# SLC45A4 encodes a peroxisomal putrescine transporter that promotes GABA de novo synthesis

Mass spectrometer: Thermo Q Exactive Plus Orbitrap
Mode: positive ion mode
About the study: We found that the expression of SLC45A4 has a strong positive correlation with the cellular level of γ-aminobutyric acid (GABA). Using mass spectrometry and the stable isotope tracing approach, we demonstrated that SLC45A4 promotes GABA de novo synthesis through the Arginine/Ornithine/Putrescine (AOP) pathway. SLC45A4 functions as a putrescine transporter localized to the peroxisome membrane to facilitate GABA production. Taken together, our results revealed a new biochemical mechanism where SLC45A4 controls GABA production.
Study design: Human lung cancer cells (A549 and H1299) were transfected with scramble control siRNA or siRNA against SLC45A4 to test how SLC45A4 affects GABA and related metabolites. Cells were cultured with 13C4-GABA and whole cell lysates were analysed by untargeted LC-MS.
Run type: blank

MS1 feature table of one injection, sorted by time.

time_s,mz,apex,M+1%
177,408.285,2.3e4,-
177,145.133,3.0e4,-
177,256.263,2.9e4,-
177,384.325,2.2e4,-
177,449.336,2.6e4,-
177,324.041,2.5e4,-
177,321.958,2.3e4,-
178,308.206,2.3e4,-
178,200.164,2.1e4,-
178,159.015,5.1e4,-
178,127.123,2.5e4,-
178,183.101,2.4e4,-
178,182.138,2.4e4,-
178,331.001,3.1e4,-
178,107.070,2.4e4,-
178,382.256,2.3e4,-
178,422.289,2.2e4,-
179,571.931,3.6e4,-
179,82.053,2.3e4,-
179,155.118,2.5e4,-
179,98.060,2.2e4,-
179,363.171,2.2e4,-
180,161.096,2.2e4,-
180,204.102,2.2e4,-
180,307.247,2.1e4,-
180,240.027,3.0e4,-
180,109.101,2.1e4,-
180,283.008,2.9e4,-
180,327.349,2.6e4,-
181,298.986,3.4e4,-
181,186.185,3.1e4,-
181,150.063,2.3e4,-
181,403.232,2.7e4,-
181,282.191,2.4e4,-
181,249.206,2.8e4,-
181,210.148,2.3e4,-
182,194.154,2.3e4,-
182,280.175,3.1e4,-
182,146.081,2.7e4,-
182,226.047,2.7e4,-
182,289.292,2.6e4,-
182,91.055,2.5e4,-
182,437.345,2.4e4,-
182,246.170,2.4e4,-
182,307.247,2.2e4,-
183,317.959,3.0e4,-
183,158.117,2.5e4,-
183,372.318,2.4e4,-
183,80.989,2.4e4,-
183,142.006,2.4e4,-
183,312.362,2.3e4,-
183,184.096,2.2e4,-
183,167.154,2.2e4,-
183,316.320,3.0e4,-
183,180.995,2.8e4,-
183,274.975,2.5e4,-
183,286.201,2.5e4,-
183,111.055,2.5e4,-
183,162.969,2.1e4,-
183,267.195,3.0e4,-
183,321.958,2.8e4,-
183,316.226,2.7e4,-
183,316.001,2.5e4,-
183,142.086,2.3e4,-
183,388.253,2.2e4,-
183,323.920,2.1e4,-
183,226.073,2.1e4,-
184,247.154,2.5e4,-
184,201.996,4.4e4,-
184,571.931,3.3e4,-
184,300.965,2.8e4,-
185,202.144,2.6e4,-
185,184.024,2.6e4,-
185,245.971,2.8e4,-
186,227.211,2.4e4,-
186,134.081,2.4e4,-
186,214.180,2.3e4,-
186,201.975,2.2e4,-
186,285.188,2.5e4,-
186,127.123,2.1e4,-
187,195.031,2.6e4,-
187,445.383,2.4e4,-
187,282.191,2.4e4,-
187,98.060,2.4e4,-
187,382.256,2.1e4,-
187,144.102,2.1e4,-
188,186.148,2.4e4,-
188,75.100,2.1e4,-
188,209.052,2.6e4,-
188,162.969,2.5e4,-
188,140.999,2.4e4,-
188,198.148,2.2e4,-
189,144.032,2.7e4,-
189,141.066,2.3e4,-
189,284.294,2.2e4,-
190,155.106,2.9e4,-
190,142.006,2.9e4,-
190,188.092,2.5e4,-
190,210.149,2.4e4,-
190,168.138,2.2e4,-
190,256.263,2.2e4,-
190,135.080,2.4e4,-
190,167.154,2.1e4,-
190,449.336,2.1e4,-
190,252.144,2.9e4,-
190,229.235,2.8e4,-
190,185.045,2.7e4,-
190,184.056,2.4e4,-
190,80.989,2.3e4,-
191,238.987,2.7e4,-
191,355.949,2.8e4,-
191,382.256,2.1e4,-
192,314.922,3.7e4,-
192,246.170,2.1e4,-
192,297.935,2.6e4,-
192,408.285,2.4e4,-
192,199.957,4.1e4,-
192,146.081,3.0e4,-
192,186.995,2.2e4,-
192,240.933,2.1e4,-
193,256.984,3.1e4,-
193,156.984,3.1e4,-
193,240.144,3.1e4,-
193,80.948,2.5e4,-
193,314.972,2.9e4,-
193,130.123,2.7e4,-
193,84.064,2.4e4,-
193,272.962,2.1e4,-
194,222.112,2.8e4,-
194,203.032,2.7e4,-
194,285.188,2.7e4,-
194,95.086,2.1e4,-
194,238.937,4.6e4,-
194,422.289,3.1e4,-
194,238.180,2.6e4,-
195,109.101,2.2e4,-
195,264.976,2.1e4,-
195,201.975,2.1e4,-
195,111.055,2.7e4,-
195,316.001,2.4e4,-
195,480.978,2.3e4,-
195,129.018,2.2e4,-
195,307.247,2.2e4,-
196,200.164,2.4e4,-
196,141.138,2.2e4,-
196,153.091,2.1e4,-
196,249.169,3.1e4,-
196,181.169,2.5e4,-
196,282.191,2.4e4,-
196,161.096,2.3e4,-
196,227.211,2.1e4,-
197,316.226,2.7e4,-
197,237.169,2.6e4,-
197,257.099,2.2e4,-
197,226.072,2.1e4,-
197,327.349,3.5e4,-
197,158.117,2.6e4,-
197,226.047,2.4e4,-
197,134.081,2.4e4,-
197,144.102,2.2e4,-
197,363.171,2.1e4,-
197,107.070,2.5e4,-
197,274.975,2.3e4,-
197,155.118,2.3e4,-
197,150.063,2.2e4,-
197,95.086,2.1e4,-
198,408.285,2.6e4,-
198,196.952,2.5e4,-
198,300.023,2.3e4,-
198,571.931,4.0e4,-
198,185.117,2.5e4,-
198,141.066,2.4e4,-
198,308.206,2.1e4,-
198,75.100,2.1e4,-
198,230.175,2.1e4,-
198,337.983,3.3e4,-
198,241.972,2.6e4,-
198,102.055,2.6e4,-
198,144.175,2.1e4,-
198,118.069,2.1e4,-
199,203.223,2.5e4,-
199,284.294,2.3e4,-
199,256.263,2.2e4,-
199,185.045,3.0e4,-
199,164.115,2.5e4,-
199,316.320,2.4e4,-
199,237.196,2.2e4,-
200,194.153,2.6e4,-
200,182.138,2.4e4,-
200,326.998,2.4e4,-
200,80.989,2.3e4,-
200,114.066,2.6e4,-
200,168.138,2.4e4,-
200,84.064,2.4e4,-
201,240.027,2.4e4,-
201,172.169,2.9e4,-
201,162.969,2.3e4,-
201,403.232,3.0e4,-
202,437.345,2.8e4,-
202,278.955,2.7e4,-
202,423.945,2.7e4,-
202,162.005,2.6e4,-
202,201.975,2.3e4,-
202,264.976,2.1e4,-
202,215.157,3.0e4,-
202,82.053,2.5e4,-
203,237.169,2.5e4,-
203,384.325,2.5e4,-
203,307.062,2.2e4,-
203,180.159,2.8e4,-
203,142.086,2.7e4,-
204,186.185,2.7e4,-
204,188.175,2.6e4,-
204,571.931,2.6e4,-
204,388.253,2.3e4,-
204,246.170,2.2e4,-
204,227.211,2.5e4,-
204,210.148,2.3e4,-
204,317.959,2.3e4,-
204,262.112,2.2e4,-
204,112.076,2.1e4,-
205,141.138,2.2e4,-
205,149.013,2.5e4,-
205,167.118,2.2e4,-
205,98.060,2.6e4,-
205,130.123,2.6e4,-
205,316.320,2.4e4,-
206,308.206,2.5e4,-
206,304.299,2.3e4,-
206,278.954,2.1e4,-
206,457.958,2.5e4,-
206,202.143,2.5e4,-
206,194.153,2.4e4,-
206,240.975,2.4e4,-
206,111.055,2.2e4,-
206,241.973,2.1e4,-
207,214.953,3.5e4,-
207,155.118,2.7e4,-
207,91.055,2.6e4,-
207,331.001,2.7e4,-
207,186.148,2.6e4,-
207,257.099,2.3e4,-
207,166.107,2.1e4,-
207,256.263,2.1e4,-
207,403.232,2.1e4,-
207,254.159,2.2e4,-
207,307.247,2.1e4,-
208,203.032,2.7e4,-
208,247.153,2.6e4,-
208,184.024,2.6e4,-
208,140.999,2.2e4,-
208,321.957,2.2e4,-
208,240.998,2.6e4,-
208,227.183,2.5e4,-
208,150.063,2.3e4,-
209,437.345,2.6e4,-
209,184.096,2.4e4,-
209,167.118,2.4e4,-
209,294.206,2.2e4,-
209,166.122,2.1e4,-
210,156.149,2.2e4,-
210,372.318,2.7e4,-
210,263.984,2.2e4,-
211,127.123,2.8e4,-
211,408.285,2.6e4,-
211,210.149,2.3e4,-
211,571.931,2.7e4,-
211,134.081,2.5e4,-
211,164.115,2.4e4,-
212,97.076,2.9e4,-
212,82.053,2.6e4,-
212,286.201,2.6e4,-
212,216.159,2.2e4,-
212,449.336,2.3e4,-
212,144.102,2.2e4,-
212,256.263,2.1e4,-
213,194.154,2.7e4,-
213,344.983,2.5e4,-
213,109.101,2.4e4,-
213,317.959,2.4e4,-
213,141.066,2.2e4,-
214,201.975,2.9e4,-
214,445.383,2.6e4,-
214,167.154,2.2e4,-
214,274.975,2.2e4,-
214,107.070,2.4e4,-
214,227.211,2.4e4,-
214,112.076,2.4e4,-
214,230.175,2.2e4,-
214,197.008,3.9e4,-
214,180.995,2.9e4,-
214,90.055,2.1e4,-
215,355.905,3.6e4,-
215,161.096,3.1e4,-
215,324.237,2.4e4,-
215,237.169,2.4e4,-
215,397.991,2.3e4,-
215,182.138,2.3e4,-
215,167.118,2.2e4,-
215,312.362,2.6e4,-
215,422.289,2.3e4,-
215,203.032,2.1e4,-
215,382.256,2.1e4,-
215,254.159,2.1e4,-
215,307.247,2.7e4,-
215,403.232,2.5e4,-
215,226.047,2.5e4,-
215,80.989,2.1e4,-
216,363.171,2.1e4,-
216,155.118,2.5e4,-
216,134.081,2.5e4,-
217,278.955,2.2e4,-
217,188.175,2.8e4,-
217,246.170,2.6e4,-
217,181.169,2.5e4,-
218,154.123,2.2e4,-
218,245.971,2.1e4,-
218,326.998,2.1e4,-
218,158.117,2.6e4,-
218,102.055,2.4e4,-
218,111.055,2.3e4,-
218,115.118,4.1e4,-
218,445.383,2.4e4,-
218,200.164,2.3e4,-
218,264.976,2.2e4,-
218,388.253,2.2e4,-
219,422.289,2.3e4,-
219,227.211,2.1e4,-
219,300.023,2.1e4,-
219,135.080,2.8e4,-
219,162.969,2.6e4,-
219,286.201,2.5e4,-
219,161.096,2.4e4,-
219,226.072,2.2e4,-
219,403.232,2.1e4,-
219,162.005,2.3e4,-
219,447.346,2.1e4,-
220,384.325,2.6e4,-
220,159.007,2.5e4,-
220,324.237,2.1e4,-
220,195.031,2.8e4,-
221,237.196,2.3e4,-
221,283.008,3.5e4,-
221,140.999,2.1e4,-
222,308.206,2.2e4,-
222,181.133,2.7e4,-
222,137.025,2.7e4,-
223,102.055,2.6e4,-
223,196.952,2.4e4,-
223,182.138,2.3e4,-
223,95.086,2.5e4,-
224,282.191,2.6e4,-
224,149.013,3.0e4,-
224,316.001,2.9e4,-
224,457.958,2.7e4,-
224,240.027,2.4e4,-
224,118.069,2.1e4,-
224,237.978,3.2e4,-
224,130.123,2.7e4,-
224,289.292,2.7e4,-
224,404.992,2.6e4,-
224,82.053,2.5e4,-
224,246.170,2.2e4,-
225,325.019,4.6e4,-
225,327.349,4.0e4,-
225,111.055,2.3e4,-
225,449.336,2.3e4,-
225,264.180,2.3e4,-
225,141.138,2.1e4,-
225,341.991,5.2e4,-
225,396.932,5.0e4,-
225,301.949,3.5e4,-
225,240.144,2.8e4,-
225,144.175,2.4e4,-
225,204.102,2.2e4,-
225,97.065,2.1e4,-
225,127.123,2.1e4,-
226,440.002,4.5e4,-
226,480.978,2.6e4,-
226,185.117,2.4e4,-
226,420.318,2.1e4,-
226,358.012,3.1e4,-
226,257.099,2.6e4,-
226,166.048,2.4e4,-
226,144.102,2.1e4,-
227,342.975,3.9e4,-
227,135.080,2.4e4,-
227,167.118,2.3e4,-
227,324.237,2.5e4,-
227,382.256,2.4e4,-
227,181.169,2.4e4,-
228,107.070,2.9e4,-
228,202.143,2.7e4,-
228,180.995,2.5e4,-
228,178.134,2.4e4,-
228,207.078,2.3e4,-
228,134.081,2.3e4,-
228,162.005,2.5e4,-
229,227.069,4.1e4,-
229,182.138,2.2e4,-
